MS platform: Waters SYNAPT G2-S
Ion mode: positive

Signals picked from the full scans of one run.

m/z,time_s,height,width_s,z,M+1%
177.102,163,1.7e3,17,-,-
177.055,163,1.3e3,25,-,-
234.149,163,1.0e3,8,-,-
261.123,163,6.5e2,12,-,-
121.039,163,5.5e2,10,-,-
650.207,164,2.4e3,11,1,25
186.112,164,2.0e3,13,-,-
116.047,164,1.3e3,42,-,-
309.144,164,8.3e2,9,-,-
355.048,164,7.0e2,14,-,-
175.123,165,2.8e3,20,-,-
492.164,165,2.4e3,24,-,-
192.102,165,2.1e3,14,-,-
808.251,165,1.9e3,9,1,26
729.229,165,1.5e3,9,2,57
219.112,165,1.2e3,21,-,-
255.134,165,8.8e2,20,-,-
106.029,165,7.8e2,17,-,-
147.058,165,7.3e2,6,-,-
126.022,166,1.6e3,45,-,-
233.128,166,8.7e2,18,-,-
151.095,166,8.7e2,17,-,-
175.071,166,6.3e2,18,-,-
209.117,168,9.0e2,9,-,-
191.106,168,7.3e2,9,-,-
116.049,168,6.4e2,9,-,-
146.096,168,6.0e2,21,-,-
145.028,168,6.0e2,21,-,-
298.148,168,5.9e2,8,-,-
170.092,169,1.7e3,27,-,-
126.055,169,1.5e3,22,-,-
227.128,169,7.4e2,6,-,-
457.090,170,9.0e2,6,-,-
200.128,170,8.4e2,11,-,-
326.038,170,7.9e2,5,-,-
197.092,170,7.1e2,12,-,-
108.045,170,6.8e2,15,-,-
195.112,171,1.3e3,7,-,-
150.077,171,1.3e3,12,-,-
487.062,171,9.9e2,10,-,-
206.045,171,8.6e2,21,-,-
307.122,171,7.9e2,8,-,-
245.113,171,6.6e2,10,-,-
178.053,171,6.3e2,11,-,-
359.123,172,9.4e2,8,-,-
450.110,172,7.8e2,16,-,-
485.046,172,5.5e2,7,-,-
184.097,173,1.3e3,10,-,-
177.127,173,8.0e2,11,-,-
181.122,173,5.5e2,14,-,-
135.117,173,5.3e2,10,-,-
252.159,174,2.4e3,9,1,22
109.065,174,1.6e3,8,-,-
132.138,174,8.7e2,7,-,-
149.134,174,8.4e2,6,-,-
272.063,175,1.5e3,22,-,-
442.058,175,7.9e2,11,-,-
833.249,177,7.1e2,8,-,-
180.102,178,2.5e3,6,-,-
208.097,178,1.2e3,6,-,-
554.054,180,1.2e3,8,-,-
447.050,180,1.2e3,17,-,-
285.049,180,7.4e2,9,-,-
233.092,181,2.1e3,13,1,21
606.057,181,1.9e3,10,-,-
686.201,182,1.4e3,51,-,-
226.144,182,1.1e3,9,-,-
604.064,182,1.1e3,16,-,-
739.569,183,6.3e2,10,-,-
165.102,184,9.4e2,6,-,-
140.107,184,7.8e2,5,-,-
823.065,184,6.7e2,21,-,-
186.113,184,6.6e2,7,-,-
609.056,185,1.4e3,18,-,-
177.043,185,1.0e3,23,-,-
821.074,185,9.6e2,6,-,-
555.054,185,9.2e2,15,-,-
470.557,185,9.0e2,19,-,-
283.051,185,6.0e2,15,-,-
150.077,186,2.2e3,8,-,-
715.062,186,1.3e3,21,-,-
216.123,186,1.2e3,10,1,26
711.067,186,1.2e3,20,-,-
714.062,186,1.1e3,21,-,-
339.048,186,9.0e2,18,-,-
498.057,186,7.0e2,22,-,-
710.070,186,6.8e2,18,-,-
553.057,187,1.5e3,16,-,-
819.072,187,1.1e3,21,-,-
182.118,187,8.3e2,9,-,-
550.066,187,8.0e2,13,-,-
835.237,187,7.6e2,19,-,-
820.404,187,6.1e2,15,-,-
658.065,187,6.1e2,13,-,-
817.074,187,5.3e2,22,-,-
398.252,187,5.1e2,9,-,-
605.062,188,2.1e3,19,-,-
607.059,188,2.1e3,22,-,-
552.059,188,1.8e3,20,-,-
503.050,188,1.7e3,18,-,-
